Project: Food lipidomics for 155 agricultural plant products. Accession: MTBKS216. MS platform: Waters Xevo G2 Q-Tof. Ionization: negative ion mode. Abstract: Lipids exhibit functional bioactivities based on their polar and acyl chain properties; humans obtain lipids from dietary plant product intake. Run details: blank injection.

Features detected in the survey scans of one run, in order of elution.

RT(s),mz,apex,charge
72,197.806,3.3e2,-
72,195.808,4.5e2,-
72,255.823,2.5e2,-
73,191.856,1.4e2,-
73,144.881,2.9e2,-
73,199.804,2.5e2,-
74,146.938,2.4e2,-
74,178.980,2.0e2,-
74,324.710,1.6e2,-
74,185.864,2.2e2,-
74,197.802,3.2e2,-
74,164.838,2.8e2,-
74,136.049,2.1e2,-
75,216.877,3.3e2,-
75,107.027,2.3e2,-
75,144.877,3.3e2,-
75,261.892,3.2e2,-
75,241.902,2.3e2,-
75,197.809,3.4e2,-
75,180.920,3.3e2,-
75,243.898,4.0e2,-
75,320.714,2.5e2,-
76,170.888,3.1e2,-
76,170.884,2.8e2,-
76,341.042,4.0e2,-
77,134.988,1.4e2,-
77,143.862,3.0e2,-
77,178.981,1.9e2,-
77,122.894,4.1e2,-
77,303.940,1.9e2,-
77,146.966,1.4e2,-
78,137.011,2.3e2,-
78,102.946,2.0e2,-
78,107.025,1.9e2,-
78,195.909,4.2e2,-
78,144.882,3.1e2,-
78,106.041,1.9e2,-
78,134.035,3.4e2,-
78,182.925,2.8e2,-
78,180.924,2.5e2,-
79,164.836,1.5e2,-
79,261.895,1.8e2,-
79,430.635,1.6e2,-
79,303.933,1.5e2,-
79,121.040,1.5e2,-
79,255.822,1.5e2,-
79,180.913,1.4e2,-
80,143.867,4.3e2,-
80,199.808,2.0e2,-
80,210.949,4.2e2,-
80,322.712,2.7e2,-
81,320.723,3.6e2,-
81,122.894,3.2e2,-
81,144.882,2.8e2,-
81,134.868,3.6e2,-
81,137.009,3.0e2,-
81,142.884,2.6e2,-
81,149.914,2.4e2,-
82,216.879,3.0e2,-
82,168.030,1.8e2,-
82,164.837,2.6e2,-
83,210.950,3.2e2,-
83,199.803,2.8e2,-
83,134.863,1.9e2,-
83,320.716,2.8e2,-
83,256.951,2.5e2,-
83,167.885,3.7e2,-
83,107.028,3.0e2,-
84,170.883,4.0e2,-
84,136.054,3.5e2,-
84,297.873,1.3e2,-
85,257.817,1.7e2,-
85,106.042,2.3e2,-
85,182.841,1.3e2,-
85,322.712,2.4e2,-
85,137.011,1.9e2,-
86,199.811,1.5e2,-
87,210.947,2.2e2,-
87,178.977,1.4e2,-
87,256.952,2.8e2,-
87,206.972,1.8e2,-
88,261.888,1.9e2,-
88,299.203,1.9e2,-
88,245.891,1.3e2,-
88,169.876,1.3e2,-
88,216.878,2.5e2,-
88,255.818,1.8e2,-
89,142.881,3.5e2,-
89,195.807,3.0e2,-
89,180.923,2.7e2,-
89,210.950,2.9e2,-
89,199.801,1.9e2,-
89,134.864,1.9e2,-
89,191.854,1.7e2,-
89,324.715,1.6e2,-
89,195.903,3.4e2,-
89,320.711,2.7e2,-
89,322.718,2.2e2,-
90,671.466,1.7e2,-
90,243.897,4.3e2,-
